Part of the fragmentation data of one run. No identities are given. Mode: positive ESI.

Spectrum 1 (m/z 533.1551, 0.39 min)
strong (>30%): 362.096 353.090 191.040 272.065
medium (5-30%): 281.070 263.059 200.044 182.034 321.051 344.086 261.030 363.098 381.069 279.036
weak (<5%): 332.087 97.027 242.053 161.028

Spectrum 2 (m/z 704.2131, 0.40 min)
strong (>30%): 365.106
medium (5-30%): 362.097 163.060 366.109
weak (<5%): 325.114 353.091 145.049 272.065

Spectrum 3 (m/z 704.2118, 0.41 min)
strong (>30%): 365.105
medium (5-30%): 362.097 163.060 366.109
weak (<5%): 145.049 325.113 353.091 281.071 363.099

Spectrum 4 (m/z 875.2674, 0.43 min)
strong (>30%): 362.096
medium (5-30%): 533.156 363.100
weak (<5%): 353.093 533.659 364.094

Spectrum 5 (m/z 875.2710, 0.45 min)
strong (>30%): 362.096
medium (5-30%): 533.154 363.097
weak (<5%): 353.092 533.659

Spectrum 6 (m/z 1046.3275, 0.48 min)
strong (>30%): 362.096 533.153
medium (5-30%): 365.103 533.658 363.101 325.114 534.158
weak (<5%): 343.126 364.087 163.060 366.111 145.047

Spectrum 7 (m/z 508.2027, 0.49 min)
strong (>30%): 120.081 166.087
medium (5-30%): 365.105 167.089 121.084 131.048 149.062 305.092
weak (<5%): 145.052 219.015 138.054 163.071 130.060 182.036 247.027 365.265 381.090 200.045

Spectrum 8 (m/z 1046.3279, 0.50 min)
strong (>30%): 362.098 533.154
medium (5-30%): 533.657 365.106 363.098 534.153 325.117
weak (<5%): 163.062 343.122 702.220 145.049 353.088 534.665 366.109 704.721

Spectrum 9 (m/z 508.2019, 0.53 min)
strong (>30%): 120.081 166.087
medium (5-30%): 365.109 261.028 167.084 121.088 279.040 204.088 145.050
weak (<5%): 337.095 140.021 149.057 185.017 91.062 200.038 362.096 219.024 194.087

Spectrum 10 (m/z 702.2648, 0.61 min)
strong (>30%): 362.096 163.061
medium (5-30%): 365.109 353.090 325.115 145.049 343.129 272.067
weak (<5%): 344.086 127.038 321.049 326.116 263.059 164.062 191.039 626.166 281.070 363.097

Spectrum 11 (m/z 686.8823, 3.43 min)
strong (>30%): 230.112 183.149 119.081 282.180 448.230 365.206 252.109 211.144 572.329
medium (5-30%): 519.268 334.186 195.078 572.836 615.360 413.732 470.280 573.327 415.254

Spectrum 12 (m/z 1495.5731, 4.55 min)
strong (>30%): 321.180 293.185 291.171 531.316 1441.564 501.307
medium (5-30%): 322.185 1441.309 1441.809 303.168 418.229 263.173 388.223 532.321 1434.069 1442.058 552.316 453.248

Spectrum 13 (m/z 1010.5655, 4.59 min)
strong (>30%): 325.188 169.133 572.333 280.166 197.128 205.119 572.827 396.221 426.236 509.307 862.465 211.143 729.401 298.175 136.076 622.389 863.487 448.226

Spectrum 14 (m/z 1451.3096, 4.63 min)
strong (>30%): 305.186 277.190 1437.805 515.327 1437.549 1437.309
medium (5-30%): 1438.087 1437.043 164.107 341.208 516.324 552.322 313.214 862.468 306.191 278.200 1437.390 1438.803

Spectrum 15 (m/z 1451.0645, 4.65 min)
strong (>30%): 305.188 1437.306 277.191 1437.801 1437.555 515.327 1438.335 1438.053
medium (5-30%): 164.107 516.323 1437.073 306.189 226.117 278.195 402.237 185.168 1143.623 1441.293

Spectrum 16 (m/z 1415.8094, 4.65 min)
strong (>30%): 310.212 211.146 183.152 552.315 453.245 354.175 423.295 226.120 1414.301 1361.260 1414.042 213.159
medium (5-30%): 311.217 1361.511 185.166 1361.773 862.475 436.249

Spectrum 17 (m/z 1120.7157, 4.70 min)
strong (>30%): 226.120 211.143 410.242 268.168 183.148 473.238
medium (5-30%): 453.247 411.238 245.130 578.309 169.097 217.132 324.226 340.166 367.236 120.081 269.169 344.199

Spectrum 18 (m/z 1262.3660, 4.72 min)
strong (>30%): 226.119 410.238 268.165 1072.059 367.232 1071.557 566.337 183.150 211.147 480.318 1072.558 169.096 340.161 578.308 579.306 453.247
medium (5-30%): 1073.055 973.499

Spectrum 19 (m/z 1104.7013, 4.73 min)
strong (>30%): 226.121 211.143 410.238 1071.553 1072.063 340.161 473.234 973.502 198.122 183.149 973.998 1072.546 367.231
medium (5-30%): 318.141 282.182 453.245 268.171 344.194

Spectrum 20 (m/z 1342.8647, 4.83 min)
strong (>30%): 566.328 211.142 410.240 453.244 226.117 268.167 578.298 465.214 183.148 682.366 1167.610 318.143 550.303 584.306 169.097 671.401 340.165 942.492

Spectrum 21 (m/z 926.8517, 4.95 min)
strong (>30%): 226.119 345.180 183.147 507.221 436.253
medium (5-30%): 211.147 323.172 624.368 697.367 227.123 555.319 181.095 893.492 198.122 346.180 328.145 245.125 327.163

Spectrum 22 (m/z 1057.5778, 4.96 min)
strong (>30%): 226.118 211.143 183.150 323.174
medium (5-30%): 129.102 354.178 437.254 327.168 242.150 470.247 198.125 339.200 436.257 453.244 862.489 624.372 388.165 511.285

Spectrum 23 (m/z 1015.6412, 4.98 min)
strong (>30%): 226.119 183.149 354.179 211.145 511.288 323.175 436.255
medium (5-30%): 640.378 624.373 507.222 198.126 309.158 598.303 470.242 197.129 777.087 226.151 101.073

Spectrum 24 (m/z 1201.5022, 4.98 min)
strong (>30%): 687.380 226.119 436.252 687.880 211.144 511.287 183.150 323.171 688.383
medium (5-30%): 1059.619 598.304 624.377 469.275 1060.623 244.167 327.167 697.372 408.259

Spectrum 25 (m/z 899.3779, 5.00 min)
strong (>30%): 226.119 183.150 211.145 323.174
medium (5-30%): 436.258 507.219 624.370 327.165 217.135 227.121 226.155 129.102 469.280 339.204 115.087 687.877 244.163 598.300

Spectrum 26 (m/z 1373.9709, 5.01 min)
strong (>30%): 436.258 226.120 211.143 624.365 598.297
medium (5-30%): 129.103 408.262 946.539 183.148 323.169 625.380 1242.705 110.072 226.158 470.250 1059.609 511.286 1133.823

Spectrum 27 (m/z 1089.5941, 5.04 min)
strong (>30%): 226.119 183.150 323.172 436.257 211.143
medium (5-30%): 169.135 367.232 410.241 566.334 282.177 198.123 572.325 453.245 217.134 169.100 437.259 440.250 245.129

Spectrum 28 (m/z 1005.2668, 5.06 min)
strong (>30%): 226.119 183.148 211.143 436.256 323.170
medium (5-30%): 327.171 217.134 198.123 342.185 341.184 624.367 325.189 110.072 197.129 115.085 470.245 511.286 245.128

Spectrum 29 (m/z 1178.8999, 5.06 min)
strong (>30%): 226.118 341.182 436.255
medium (5-30%): 183.149 511.288 1059.618 342.184 198.122 323.173 211.143 327.165 598.301 905.485 227.119 624.371 437.257 946.533 887.475

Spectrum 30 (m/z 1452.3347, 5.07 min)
strong (>30%): 226.119
medium (5-30%): 183.151 436.255 268.168 327.164 1407.905 1407.988 323.169 367.236 1407.719 473.241 1059.621 410.242 261.125 1143.648 211.145 1407.774 339.205

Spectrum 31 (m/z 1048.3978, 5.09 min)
strong (>30%): 226.118 183.148 211.145 323.174 257.124
medium (5-30%): 436.259 198.124 440.243 598.295 873.547 226.155 325.189 624.377 212.139 453.242 448.223 729.416 215.137

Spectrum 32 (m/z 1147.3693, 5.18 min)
strong (>30%): 226.120 183.149 155.119 211.145 436.257 203.118 323.176 198.123 598.302
medium (5-30%): 697.373 511.280 197.128 309.157 470.242 666.364 438.309 1143.641 280.161

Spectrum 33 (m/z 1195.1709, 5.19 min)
strong (>30%): 226.119 268.129 286.138 399.224 381.212 436.253 211.143 323.172 1143.646 598.301 511.287 183.149 371.228
medium (5-30%): 1059.613 624.373 354.182 784.943 1060.596

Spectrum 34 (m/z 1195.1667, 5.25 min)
strong (>30%): 226.119 286.140 399.223 436.253 268.128 183.149 211.143 381.213 511.284
medium (5-30%): 371.229 323.174 1143.661 327.165 1060.594 452.290 339.204 572.324 354.180

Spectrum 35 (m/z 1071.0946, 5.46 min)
strong (>30%): 226.118 624.367 211.145
medium (5-30%): 323.173 436.254 863.475 552.308 183.152 453.234 903.015 212.104 327.166 511.283 1059.613 169.132 881.542 261.123 640.374

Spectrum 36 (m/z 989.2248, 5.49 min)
strong (>30%): 226.119 183.148 211.146 323.174
medium (5-30%): 110.071 436.265 624.370 339.203 86.098 115.086 198.121 226.163 640.883 890.016 354.171 324.179 666.365 753.445

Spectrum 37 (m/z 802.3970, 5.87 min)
strong (>30%): 337.272 338.279
medium (5-30%): 220.038 152.068 268.059 250.049 767.370 467.122
weak (<5%): 339.276 538.299 429.527 556.309 286.062 437.188 431.717 613.029 275.090 341.144

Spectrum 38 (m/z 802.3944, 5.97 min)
strong (>30%): 337.273 556.303 338.278
medium (5-30%): 220.035 586.313 604.324 188.094 557.310 152.074 140.071 538.300 539.288 802.405 605.330 350.143 766.374 558.293 609.563

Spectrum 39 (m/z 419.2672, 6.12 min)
strong (>30%): 265.131 247.122
medium (5-30%): 229.112 283.144 211.099 266.137 248.126
weak (<5%): 401.258 249.134 267.135 419.262 265.090

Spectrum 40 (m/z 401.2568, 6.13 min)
strong (>30%): 265.131 247.121
medium (5-30%): 229.113 211.099 283.142 249.149 266.132 383.247
weak (<5%): 167.020 385.292 230.114 349.023 327.185 266.166 203.054 325.219 341.171 317.168

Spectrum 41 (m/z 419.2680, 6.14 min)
strong (>30%): 265.132 247.123
medium (5-30%): 229.111 283.142 211.101 248.125 266.137
weak (<5%): 228.986 419.272 270.138 364.063 226.940 265.098 194.959 321.085 233.018 326.005 247.183

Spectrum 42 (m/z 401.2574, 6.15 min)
strong (>30%): 247.123 265.132
medium (5-30%): 211.101 283.143 309.170 229.110 133.971 179.070 266.136 236.143 348.993 324.065 247.080 269.149
weak (<5%): 360.277 200.021 153.003 167.024

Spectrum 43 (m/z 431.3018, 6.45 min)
strong (>30%): 223.049 275.153 349.191 331.177 167.023 149.013 293.163 294.194 131.001 203.110
medium (5-30%): 112.028 257.142 239.129 257.211 276.157 294.695 350.190 112.990

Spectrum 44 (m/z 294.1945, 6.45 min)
strong (>30%): 275.152 149.013 167.020 239.133
medium (5-30%): 257.144 131.002 276.155 223.047 112.992 257.213 95.088 258.143
weak (<5%): 112.026 137.061 240.139 259.157 121.098 224.053

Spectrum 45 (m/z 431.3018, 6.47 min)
strong (>30%): 275.153 223.048 349.191 331.180 167.023 131.001 293.165 149.012 294.194
medium (5-30%): 257.142 203.111 239.131 112.029 294.699 183.175 332.183 185.033 276.159

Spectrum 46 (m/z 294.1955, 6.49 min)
strong (>30%): 275.152 131.001 167.023 149.011 239.133 257.144
medium (5-30%): 223.046 109.101 276.157 185.035 112.991 257.210 95.087 159.025 163.116 188.956 100.994 136.118

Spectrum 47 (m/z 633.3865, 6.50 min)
strong (>30%): 275.152 359.172 377.185 293.163 313.168 331.180
medium (5-30%): 257.141 349.204 276.159 360.178 311.175 239.132 314.182 514.347 332.186 513.339 368.087 223.043

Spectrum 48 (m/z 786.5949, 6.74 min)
strong (>30%): 184.074
medium (5-30%): 185.074 603.531 366.984 524.375 151.006 283.265 597.080 125.002 582.084
weak (<5%): 590.991 175.029 200.998 253.011 640.903 604.538 368.040 230.928

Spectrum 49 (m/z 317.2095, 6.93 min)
strong (>30%): 275.154 293.162 239.132
medium (5-30%): 257.143 276.156 294.165 311.177 149.059 258.145
weak (<5%): 277.188 279.138 160.981 235.067 217.077 95.087 110.973 212.041 239.182

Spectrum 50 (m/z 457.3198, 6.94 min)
strong (>30%): 275.153 293.163
medium (5-30%): 257.142 239.132 276.157 277.188 294.165
weak (<5%): 311.177 258.147

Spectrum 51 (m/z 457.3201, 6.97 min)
strong (>30%): 275.153 293.163
medium (5-30%): 257.144 239.133 276.155 294.167 311.175 258.148 277.184
weak (<5%): 240.133 277.156

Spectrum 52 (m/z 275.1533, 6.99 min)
strong (>30%): 275.152
medium (5-30%): 239.130 257.141 258.147
weak (<5%): 233.113 241.162 240.140 149.025 163.029 129.028 214.140 157.028 227.172 141.072 256.172 179.064 175.065 195.068

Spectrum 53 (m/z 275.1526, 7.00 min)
strong (>30%): 275.152
medium (5-30%): 257.143 239.130 240.136
weak (<5%): 258.153 241.167 164.023 233.113 198.087 241.135 190.964 84.958 230.240 141.957 147.121 268.814 221.140 165.050

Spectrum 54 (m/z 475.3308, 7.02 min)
strong (>30%): 275.153 293.164
medium (5-30%): 257.141 239.131 276.155
weak (<5%): 294.170 258.149 275.306 457.327 335.193 341.205 173.033 189.053 318.984 311.174 473.352 240.131 222.958

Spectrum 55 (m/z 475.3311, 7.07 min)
strong (>30%): 275.154 293.162
medium (5-30%): 257.141 239.134 294.167 276.157 353.197 311.175
weak (<5%): 457.330 341.215 274.971 261.134 181.074 169.991 451.231 389.823 250.906 297.059

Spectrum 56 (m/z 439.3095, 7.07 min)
strong (>30%): 275.153 293.162
medium (5-30%): 239.128 257.144 294.171 353.199 157.018 437.220 140.067 276.155 259.010 228.975 105.067 169.000 202.089 304.052 378.846 392.805

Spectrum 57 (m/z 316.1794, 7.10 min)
strong (>30%): 275.152 293.165
medium (5-30%): 239.131 257.143 105.031 276.157 167.024 311.183 267.159 107.087 294.167 109.103 192.159 303.185 178.981 149.058 105.068 204.883

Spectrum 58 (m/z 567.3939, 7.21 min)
strong (>30%): 303.184
medium (5-30%): 301.169 283.157 285.176 304.187 321.191 567.391 267.165 265.149 359.212 302.177 286.178 341.202 322.195
weak (<5%): 265.179 342.201 264.069 565.337

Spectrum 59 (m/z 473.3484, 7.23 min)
strong (>30%): 303.184 223.049 359.214 217.126 322.227 377.219 167.021 285.173
medium (5-30%): 149.011 322.729 131.002 267.162 321.193 304.188 112.028 378.227 285.244 109.102

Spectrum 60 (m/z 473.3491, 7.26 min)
strong (>30%): 303.185 223.049 377.222
medium (5-30%): 322.225 359.207 473.352 267.162 285.246 285.173 131.004 167.023 217.125 112.030 322.733 304.190 378.220 217.154 191.025

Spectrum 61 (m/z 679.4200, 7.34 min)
strong (>30%): 303.184 341.203
medium (5-30%): 359.210 267.162 285.171 569.409 321.193 304.181 377.220 587.409 315.160 341.699 184.074 551.393 378.224 322.190 333.179 622.031

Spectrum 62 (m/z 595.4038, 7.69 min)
strong (>30%): 335.190 317.179
medium (5-30%): 336.193 318.183
weak (<5%): 301.205 337.195 353.201

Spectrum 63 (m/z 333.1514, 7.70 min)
strong (>30%): 317.178
medium (5-30%): 174.989 185.012 189.006 170.993 333.152 175.027 178.977 161.009 140.985 331.134 169.013 149.061 283.120 237.114 206.056 146.988 131.001

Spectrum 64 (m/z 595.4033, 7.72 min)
strong (>30%): 335.190 317.179
medium (5-30%): 336.194 318.181 319.174
weak (<5%): 337.191 353.200 301.202 340.175

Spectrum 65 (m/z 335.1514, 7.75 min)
strong (>30%): 317.179 189.007
medium (5-30%): 142.976 140.982 128.986 174.990 331.132 167.040 181.012 143.001 154.999 199.001 225.045 131.006 178.976 157.016 170.998 197.012

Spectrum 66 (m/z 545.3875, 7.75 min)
strong (>30%): 317.179 335.191 336.194
medium (5-30%): 318.179 353.197 319.185 337.198
weak (<5%): 321.181 155.070 320.208 377.274 215.102 318.340 273.116 368.269 166.981 229.103 262.990

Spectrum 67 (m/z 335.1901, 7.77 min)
strong (>30%): 335.191 317.180
medium (5-30%): 318.182 174.990 333.146 140.984 182.996 130.998 146.995 167.002 142.995 110.976 199.001 189.005 183.032 155.989 329.129 157.021

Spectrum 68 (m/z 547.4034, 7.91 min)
strong (>30%): 311.191 329.200
medium (5-30%): 293.178 312.192 330.204 294.185
weak (<5%): 331.211

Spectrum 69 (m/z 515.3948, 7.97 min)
strong (>30%): 331.217 231.141 350.259 223.050
medium (5-30%): 387.239 405.250 350.756 313.273 295.193 167.024 388.247 131.004 349.226 406.257 313.210 332.234 149.016 185.117

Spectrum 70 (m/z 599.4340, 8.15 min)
strong (>30%): 337.206
medium (5-30%): 319.195 338.208 355.216 320.198
weak (<5%): 339.218 356.214 321.222 261.187

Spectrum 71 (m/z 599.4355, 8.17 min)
strong (>30%): 337.205
medium (5-30%): 355.216 319.195 338.208 320.198
weak (<5%): 339.205 356.217 339.238 357.221 321.218

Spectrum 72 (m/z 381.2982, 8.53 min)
strong (>30%): 189.005 203.022 185.011 174.991 199.028 143.001 170.993 181.053
medium (5-30%): 187.006 157.016 149.013 172.991 191.002 130.999 213.043 151.005 176.988 195.067

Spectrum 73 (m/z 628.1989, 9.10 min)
strong (>30%): 355.071 299.064 225.044 223.066 285.009
medium (5-30%): 224.066 359.030 226.045 167.056 357.072 303.021 281.053 341.017 356.069 371.108 372.113 207.030 373.077

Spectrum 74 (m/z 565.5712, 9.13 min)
strong (>30%): 282.282 310.314
medium (5-30%): 311.316 309.325 327.342 299.308 283.280 328.338 281.291 283.305 213.953
weak (<5%): 300.309 565.567 481.715 184.892 436.926 329.006 184.024

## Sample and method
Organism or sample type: Homo sapiens
Instrument: maXis
Study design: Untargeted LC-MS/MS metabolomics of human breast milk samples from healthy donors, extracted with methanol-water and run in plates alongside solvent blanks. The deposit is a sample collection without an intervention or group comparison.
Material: breast milk
Extract: methanol-water (4:1)
Method: positive ESI, C18 RP-UPLC, maXis Impact, 5 uL injection
Clinical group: healthy
